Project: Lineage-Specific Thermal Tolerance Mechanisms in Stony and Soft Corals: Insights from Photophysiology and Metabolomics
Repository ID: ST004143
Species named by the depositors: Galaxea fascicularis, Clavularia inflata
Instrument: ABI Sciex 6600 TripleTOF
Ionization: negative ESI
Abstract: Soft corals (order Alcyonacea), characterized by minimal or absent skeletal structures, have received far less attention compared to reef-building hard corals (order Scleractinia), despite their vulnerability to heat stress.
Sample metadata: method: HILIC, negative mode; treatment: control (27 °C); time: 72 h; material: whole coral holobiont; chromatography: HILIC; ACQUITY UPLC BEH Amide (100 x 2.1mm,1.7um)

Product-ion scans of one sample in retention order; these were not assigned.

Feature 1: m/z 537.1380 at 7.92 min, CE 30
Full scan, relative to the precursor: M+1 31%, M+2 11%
mass:537.1362 ab:100
mass:535.4315 ab:1
mass:519.1204 ab:18
mass:515.1745 ab:1
mass:501.1057 ab:1
mass:493.1429 ab:2
mass:491.1226 ab:1
mass:475.1379 ab:2
mass:457.1204 ab:1
mass:408.0934 ab:8
mass:390.0840 ab:4
mass:346.0918 ab:1
mass:320.1226 ab:1
mass:279.0584 ab:24
mass:239.0681 ab:1
mass:128.0348 ab:2

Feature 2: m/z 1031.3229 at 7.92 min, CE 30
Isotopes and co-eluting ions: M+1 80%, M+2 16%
mass:515.1673 ab:100

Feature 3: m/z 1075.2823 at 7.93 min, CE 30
mass:1075.2812 ab:100
mass:1044.4716 ab:99
mass:143.9935 ab:29

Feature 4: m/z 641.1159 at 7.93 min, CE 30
mass:641.1115 ab:50
mass:581.1011 ab:67
mass:581.0714 ab:3
mass:559.1110 ab:100
mass:141.0167 ab:6
mass:59.0166 ab:4

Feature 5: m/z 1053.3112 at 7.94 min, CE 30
mass:1053.3088 ab:100
mass:537.1183 ab:13

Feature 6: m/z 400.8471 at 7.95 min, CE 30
mass:340.8271 ab:100
mass:260.8609 ab:15

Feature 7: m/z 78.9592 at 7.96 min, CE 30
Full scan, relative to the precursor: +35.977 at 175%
mass:78.9597 ab:100
mass:62.9666 ab:18
mass:61.9743 ab:8
mass:61.9645 ab:10
mass:59.9675 ab:2

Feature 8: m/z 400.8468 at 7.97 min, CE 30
mass:340.8271 ab:100
mass:260.8607 ab:9

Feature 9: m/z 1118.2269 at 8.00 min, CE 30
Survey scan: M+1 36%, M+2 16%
mass:1118.2427 ab:100
mass:1114.6461 ab:1
mass:1038.2727 ab:2

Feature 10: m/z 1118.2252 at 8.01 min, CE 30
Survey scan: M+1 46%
mass:1118.2354 ab:100
mass:1114.6936 ab:1
mass:1038.2651 ab:2

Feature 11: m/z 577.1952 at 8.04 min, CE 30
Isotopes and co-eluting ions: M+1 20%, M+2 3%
mass:577.1936 ab:100
mass:415.1393 ab:28
mass:397.1456 ab:1
mass:383.1115 ab:2
mass:263.0825 ab:2
mass:253.0905 ab:3
mass:179.0529 ab:3
mass:161.0422 ab:3
mass:113.0287 ab:1
mass:89.0257 ab:2

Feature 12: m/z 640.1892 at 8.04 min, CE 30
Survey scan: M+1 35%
mass:580.2305 ab:19
mass:580.2001 ab:10
mass:61.9884 ab:100

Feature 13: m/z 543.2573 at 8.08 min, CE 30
mass:397.1868 ab:100
mass:127.0493 ab:85
mass:59.0152 ab:58

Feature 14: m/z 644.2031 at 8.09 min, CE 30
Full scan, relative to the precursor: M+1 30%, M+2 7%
mass:644.2086 ab:100
mass:642.1529 ab:1
mass:626.1948 ab:7
mass:515.1646 ab:1
mass:128.0359 ab:2

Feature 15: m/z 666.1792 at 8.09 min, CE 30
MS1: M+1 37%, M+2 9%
mass:666.1880 ab:100
mass:648.2344 ab:2
mass:648.1666 ab:17
mass:644.2199 ab:5
mass:644.1955 ab:1
mass:622.1997 ab:1
mass:573.2571 ab:3
mass:537.1445 ab:2
mass:408.0951 ab:4
mass:279.0549 ab:3

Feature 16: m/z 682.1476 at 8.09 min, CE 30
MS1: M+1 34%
mass:682.1531 ab:100
mass:664.1515 ab:11
mass:553.1232 ab:2
mass:535.1332 ab:5

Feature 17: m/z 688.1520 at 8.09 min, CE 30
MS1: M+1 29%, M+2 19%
mass:688.1578 ab:100
mass:685.9539 ab:2
mass:670.1334 ab:6
mass:604.3500 ab:1
mass:559.1163 ab:1
mass:430.0756 ab:2

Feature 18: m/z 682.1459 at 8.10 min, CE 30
mass:682.1511 ab:100
mass:664.1461 ab:21
mass:553.1137 ab:3
mass:553.0931 ab:2
mass:525.3483 ab:1
mass:424.0736 ab:1
mass:141.0212 ab:2
mass:61.9865 ab:1

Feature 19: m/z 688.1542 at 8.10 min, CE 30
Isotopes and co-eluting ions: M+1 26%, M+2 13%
mass:688.1614 ab:100
mass:685.9624 ab:1
mass:670.1628 ab:4
mass:670.1404 ab:2
mass:670.1138 ab:1
mass:559.1396 ab:2
mass:559.1074 ab:1
mass:141.0204 ab:1

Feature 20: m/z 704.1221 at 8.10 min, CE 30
mass:660.7665 ab:35
mass:600.9011 ab:100
mass:141.0162 ab:48

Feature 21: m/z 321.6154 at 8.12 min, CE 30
mass:169.0960 ab:3
mass:128.0355 ab:100
mass:112.0368 ab:2

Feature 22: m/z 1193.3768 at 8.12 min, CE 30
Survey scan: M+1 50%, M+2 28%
mass:1133.4435 ab:4
mass:1133.3646 ab:100

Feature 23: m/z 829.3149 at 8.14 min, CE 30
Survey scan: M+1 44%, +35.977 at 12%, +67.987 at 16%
mass:829.3093 ab:100
mass:811.2917 ab:12
mass:723.3010 ab:19
mass:677.4058 ab:18
mass:146.9584 ab:5

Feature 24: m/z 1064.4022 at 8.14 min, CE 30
mass:987.5480 ab:18
mass:900.3571 ab:35
mass:900.3318 ab:12
mass:551.2087 ab:100
mass:366.1454 ab:15
mass:141.0205 ab:9

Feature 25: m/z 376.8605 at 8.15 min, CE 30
mass:358.8643 ab:74
mass:314.9245 ab:17
mass:314.8933 ab:86
mass:276.8862 ab:49
mass:272.8705 ab:16
mass:175.0079 ab:13
mass:155.0178 ab:48
mass:154.9349 ab:36
mass:153.0056 ab:36
mass:116.9314 ab:100
mass:59.0155 ab:71

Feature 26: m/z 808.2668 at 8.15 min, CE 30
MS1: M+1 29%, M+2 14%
mass:748.2488 ab:100
mass:748.1871 ab:7
mass:323.1007 ab:2
mass:323.0901 ab:7
mass:304.1037 ab:30
mass:262.0999 ab:18
mass:262.0741 ab:4
mass:141.0170 ab:6

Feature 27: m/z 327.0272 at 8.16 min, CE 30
mass:308.9095 ab:3
mass:265.1751 ab:2
mass:265.1456 ab:100
mass:264.3172 ab:4
mass:244.9164 ab:5
mass:198.9201 ab:4
mass:182.9221 ab:5
mass:153.0654 ab:13
mass:126.0555 ab:64
mass:109.0737 ab:12
mass:96.9596 ab:11
mass:61.9889 ab:3
mass:59.0138 ab:7

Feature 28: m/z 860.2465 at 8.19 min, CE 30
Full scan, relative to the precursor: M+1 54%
mass:860.2552 ab:100
mass:797.2653 ab:8
mass:797.2274 ab:12
mass:767.2534 ab:4
mass:737.2455 ab:9
mass:737.2303 ab:13
mass:720.1972 ab:6
mass:719.2385 ab:5
mass:677.2416 ab:2
mass:677.2040 ab:17
mass:635.1960 ab:9
mass:575.1844 ab:8
mass:342.1100 ab:7
mass:341.1031 ab:27
mass:323.0986 ab:5
mass:179.0560 ab:11
mass:161.0439 ab:6
mass:141.0186 ab:3

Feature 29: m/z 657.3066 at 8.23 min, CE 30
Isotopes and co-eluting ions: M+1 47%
mass:657.3109 ab:100
mass:655.2037 ab:1
mass:595.7269 ab:1
mass:564.2828 ab:1
mass:511.2422 ab:6
mass:481.1407 ab:1
mass:387.1591 ab:2
mass:276.1192 ab:1
mass:224.0611 ab:1
mass:141.0176 ab:1
mass:59.0123 ab:2

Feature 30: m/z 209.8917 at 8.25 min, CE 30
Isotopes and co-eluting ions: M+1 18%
mass:158.9260 ab:22
mass:78.9595 ab:100

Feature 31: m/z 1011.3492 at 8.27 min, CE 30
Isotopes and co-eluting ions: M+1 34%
mass:993.3486 ab:39
mass:993.2774 ab:2
mass:951.3934 ab:6
mass:951.3348 ab:100
mass:909.3250 ab:15
mass:550.1820 ab:2
mass:526.1844 ab:24
mass:508.1616 ab:5
mass:454.1656 ab:9
mass:454.1462 ab:5
mass:424.1440 ab:3
mass:364.1234 ab:3
mass:262.0857 ab:2
mass:220.0829 ab:3

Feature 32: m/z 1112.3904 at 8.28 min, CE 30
mass:1032.6301 ab:7
mass:1021.0421 ab:3
mass:1011.4085 ab:20
mass:1011.3519 ab:100
mass:993.3669 ab:8
mass:993.3383 ab:47
mass:951.3691 ab:5
mass:951.3226 ab:48
mass:526.1815 ab:17
mass:454.1730 ab:8
mass:202.0772 ab:3

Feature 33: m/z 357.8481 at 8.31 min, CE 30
mass:340.8230 ab:42
mass:339.8276 ab:62
mass:314.0506 ab:100
mass:260.8553 ab:36
mass:61.9892 ab:91
mass:59.0131 ab:38

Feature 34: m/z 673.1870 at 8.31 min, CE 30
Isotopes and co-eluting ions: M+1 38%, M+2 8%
mass:643.1992 ab:23
mass:643.1892 ab:15
mass:643.1703 ab:26
mass:583.1843 ab:20
mass:577.6837 ab:35
mass:577.1653 ab:100
mass:549.1451 ab:15
mass:517.1263 ab:5
mass:141.0159 ab:2

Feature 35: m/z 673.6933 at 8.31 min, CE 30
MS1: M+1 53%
mass:643.6945 ab:8
mass:643.6663 ab:22
mass:583.6826 ab:11
mass:578.1620 ab:16
mass:577.6686 ab:100
mass:577.1661 ab:38
mass:571.7745 ab:16
mass:161.0447 ab:11

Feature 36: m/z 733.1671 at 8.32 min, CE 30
mass:715.2340 ab:43
mass:703.1987 ab:29
mass:703.1634 ab:100
mass:675.2593 ab:42
mass:673.1504 ab:28
mass:643.1778 ab:79
mass:588.9409 ab:13
mass:142.0228 ab:18
mass:141.0173 ab:9
mass:96.9664 ab:11
mass:59.0177 ab:17

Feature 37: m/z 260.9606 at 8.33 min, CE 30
mass:157.0141 ab:100

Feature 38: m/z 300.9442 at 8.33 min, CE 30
mass:282.9537 ab:59
mass:238.8945 ab:68
mass:220.9277 ab:26
mass:174.9019 ab:12
mass:159.0105 ab:100
mass:126.9087 ab:45
mass:115.0248 ab:38

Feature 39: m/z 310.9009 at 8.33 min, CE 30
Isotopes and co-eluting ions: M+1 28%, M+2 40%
mass:292.8934 ab:6
mass:274.8820 ab:100
mass:232.9246 ab:19
mass:214.9129 ab:11
mass:59.0161 ab:4

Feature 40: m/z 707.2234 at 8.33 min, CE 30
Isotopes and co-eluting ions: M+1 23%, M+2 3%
mass:707.2502 ab:8
mass:707.2222 ab:100
mass:707.1848 ab:32

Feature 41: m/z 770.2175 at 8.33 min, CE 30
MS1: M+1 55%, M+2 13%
mass:770.2085 ab:100
mass:61.9870 ab:6

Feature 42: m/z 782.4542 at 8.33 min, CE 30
mass:782.4860 ab:100
mass:782.4579 ab:92
mass:782.3770 ab:33

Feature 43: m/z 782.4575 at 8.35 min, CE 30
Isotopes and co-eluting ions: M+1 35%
mass:782.4662 ab:100
mass:773.7332 ab:1
mass:738.4501 ab:3
mass:722.6472 ab:4
mass:720.7943 ab:1
mass:613.2803 ab:1
mass:141.0186 ab:1
mass:59.0199 ab:2

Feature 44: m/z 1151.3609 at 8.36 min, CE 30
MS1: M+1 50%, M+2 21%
mass:1133.3855 ab:30
mass:1133.3503 ab:29
mass:1133.3186 ab:13
mass:1115.5375 ab:10
mass:1089.4867 ab:17
mass:1085.4167 ab:13
mass:1031.3894 ab:9
mass:1031.3578 ab:40
mass:1031.3218 ab:100
mass:1031.2794 ab:23
mass:989.3718 ab:10
mass:989.3172 ab:47
mass:971.3127 ab:29
mass:869.3151 ab:6
mass:869.2906 ab:11
mass:869.2629 ab:44

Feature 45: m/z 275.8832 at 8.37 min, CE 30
mass:257.9280 ab:100
mass:239.9791 ab:11
mass:239.9215 ab:17
mass:239.9098 ab:33
mass:179.8978 ab:5
mass:118.9326 ab:12
mass:117.9318 ab:23

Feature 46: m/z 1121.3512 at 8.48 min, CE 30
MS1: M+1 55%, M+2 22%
mass:1121.3495 ab:96
mass:1061.3820 ab:5
mass:1061.3176 ab:26
mass:1043.3506 ab:25
mass:1043.3157 ab:3
mass:1043.2915 ab:13
mass:1001.3362 ab:11
mass:1001.2994 ab:25
mass:959.3095 ab:100
mass:899.2800 ab:13
mass:881.2882 ab:7
mass:839.2631 ab:9
mass:797.2617 ab:33
mass:797.2402 ab:27
mass:665.2109 ab:48
mass:503.1636 ab:7
mass:491.1566 ab:5
mass:341.0933 ab:10

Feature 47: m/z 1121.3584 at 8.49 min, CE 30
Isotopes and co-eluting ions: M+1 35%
mass:1121.3608 ab:68
mass:1061.3457 ab:5
mass:1061.3126 ab:7
mass:1043.3376 ab:39
mass:1038.5629 ab:7
mass:1012.6998 ab:12
mass:1001.3517 ab:5
mass:1001.3255 ab:37
mass:959.3138 ab:100
mass:899.3197 ab:31
mass:899.2659 ab:16
mass:839.2498 ab:4
mass:797.2485 ab:29
mass:737.2283 ab:6
mass:665.2089 ab:48
mass:503.1528 ab:5
mass:341.1068 ab:5

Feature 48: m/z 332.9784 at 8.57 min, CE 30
mass:314.9703 ab:77
mass:314.8434 ab:31
mass:296.8878 ab:15
mass:296.8362 ab:41
mass:288.8573 ab:29
mass:270.9359 ab:21
mass:258.9273 ab:100
mass:254.9522 ab:39
mass:254.8653 ab:38
mass:248.9715 ab:20
mass:225.0065 ab:19
mass:216.9960 ab:19
mass:204.9742 ab:25
mass:188.9393 ab:24
mass:116.9286 ab:70
mass:80.9162 ab:41
mass:78.9175 ab:23
mass:59.0147 ab:33

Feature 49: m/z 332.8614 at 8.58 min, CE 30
mass:314.8831 ab:46
mass:314.8570 ab:35
mass:296.8720 ab:34
mass:296.8618 ab:11
mass:258.9199 ab:100
mass:252.8804 ab:42
mass:188.9368 ab:36
mass:174.9809 ab:17
mass:116.9299 ab:75
mass:96.9720 ab:26
mass:80.9165 ab:40
mass:78.9567 ab:12
mass:59.0139 ab:41

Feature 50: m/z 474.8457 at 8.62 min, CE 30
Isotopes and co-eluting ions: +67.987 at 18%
mass:456.8433 ab:80
mass:438.7864 ab:44
mass:420.8367 ab:6
mass:412.9167 ab:19
mass:412.8638 ab:19
mass:412.8473 ab:19
mass:412.8249 ab:100
mass:396.8152 ab:18
mass:396.7907 ab:49
mass:348.9212 ab:17
mass:314.8420 ab:16
mass:141.0166 ab:15
mass:59.0147 ab:20

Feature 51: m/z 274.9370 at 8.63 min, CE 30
mass:256.8710 ab:27
mass:238.9731 ab:12
mass:238.8855 ab:18
mass:238.8670 ab:26
mass:230.9494 ab:22
mass:214.9286 ab:12
mass:212.8998 ab:12
mass:196.9922 ab:26
mass:192.9048 ab:23
mass:178.9812 ab:40
mass:178.8970 ab:11
mass:174.9503 ab:22
mass:172.9634 ab:11
mass:160.8922 ab:15
mass:118.9295 ab:38
mass:117.9253 ab:22
mass:116.9277 ab:100
mass:59.0156 ab:14

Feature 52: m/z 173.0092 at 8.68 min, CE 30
mass:154.9475 ab:13
mass:136.9373 ab:100
mass:76.9701 ab:11

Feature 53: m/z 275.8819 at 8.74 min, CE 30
mass:257.9724 ab:5
mass:257.9244 ab:100
mass:257.8699 ab:9
mass:239.9623 ab:7
mass:239.9141 ab:49
mass:239.8791 ab:7
mass:221.8600 ab:5
mass:215.9811 ab:6
mass:179.9914 ab:4
mass:178.9796 ab:6
mass:159.8932 ab:11
mass:117.9296 ab:7
mass:78.9548 ab:5

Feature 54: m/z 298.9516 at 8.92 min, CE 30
mass:280.9054 ab:12
mass:280.8895 ab:60
mass:262.8604 ab:70
mass:260.8740 ab:81
mass:260.8640 ab:52
mass:260.8534 ab:58
mass:238.9022 ab:100
mass:238.8792 ab:17
mass:236.9619 ab:33
mass:236.9025 ab:44
mass:223.0289 ab:38
mass:214.9216 ab:11
mass:210.9195 ab:42
mass:172.9600 ab:99
mass:158.9238 ab:63
mass:156.9809 ab:18
mass:78.9605 ab:64
mass:59.0156 ab:44

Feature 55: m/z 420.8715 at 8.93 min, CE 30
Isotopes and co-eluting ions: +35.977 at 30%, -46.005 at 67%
mass:402.8908 ab:83
mass:402.8669 ab:55
mass:402.8429 ab:83
mass:384.8673 ab:81
mass:384.8430 ab:40
mass:360.8437 ab:26
mass:358.8512 ab:52
mass:342.8200 ab:25
mass:258.9090 ab:66
mass:59.0164 ab:100

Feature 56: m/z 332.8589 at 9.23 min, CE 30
mass:314.8387 ab:51
mass:296.8740 ab:23
mass:296.8547 ab:8
mass:289.0822 ab:8
mass:288.8914 ab:38
mass:272.9622 ab:29
mass:270.9366 ab:29
mass:270.8927 ab:29
mass:270.8292 ab:22
mass:260.9077 ab:22
mass:258.9268 ab:100
mass:254.9474 ab:21
mass:216.9182 ab:46
mass:159.0116 ab:17
mass:116.9265 ab:31
mass:80.9164 ab:38
mass:78.9174 ab:4
mass:59.0145 ab:24

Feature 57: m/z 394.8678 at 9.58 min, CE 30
mass:376.9331 ab:15
mass:376.9014 ab:42
mass:376.8541 ab:15
mass:358.8531 ab:26
mass:358.8265 ab:33
mass:340.9498 ab:14
mass:334.8827 ab:14
mass:332.8655 ab:18
mass:316.9231 ab:24
mass:316.8781 ab:34
mass:306.8591 ab:14
mass:298.8859 ab:30
mass:256.8905 ab:6
mass:194.9129 ab:8
mass:194.9001 ab:10
mass:176.8951 ab:18
mass:116.9279 ab:100
mass:59.0138 ab:62

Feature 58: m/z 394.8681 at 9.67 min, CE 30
mass:376.8753 ab:13
mass:376.8181 ab:21
mass:358.8752 ab:16
mass:358.8348 ab:38
mass:358.7987 ab:21
mass:340.8297 ab:11
mass:316.9318 ab:27
mass:316.8596 ab:23
mass:314.8318 ab:12
mass:301.9759 ab:11
mass:298.8674 ab:11
mass:294.9214 ab:11
mass:288.9071 ab:15
mass:277.8755 ab:14
mass:194.8993 ab:22
mass:126.0583 ab:17
mass:116.9297 ab:100
mass:59.0143 ab:44

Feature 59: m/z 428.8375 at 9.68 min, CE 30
mass:392.8835 ab:25
mass:384.8362 ab:31
mass:357.8490 ab:54
mass:350.8581 ab:18
mass:339.9050 ab:75
mass:337.9301 ab:16
mass:337.9131 ab:33
mass:329.9257 ab:6
mass:322.8664 ab:11
mass:314.8564 ab:62
mass:264.9245 ab:5
mass:254.8810 ab:100
mass:248.9713 ab:22
mass:248.9314 ab:15
mass:194.9067 ab:23
mass:116.9291 ab:72
mass:61.9919 ab:10
mass:59.0141 ab:37

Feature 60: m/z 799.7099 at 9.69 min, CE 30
mass:745.7657 ab:51
mass:733.7165 ab:51
mass:706.8219 ab:25
mass:706.7566 ab:100
mass:697.2681 ab:99
mass:314.9463 ab:50
mass:145.1036 ab:79
mass:59.0220 ab:14
mass:59.0147 ab:17
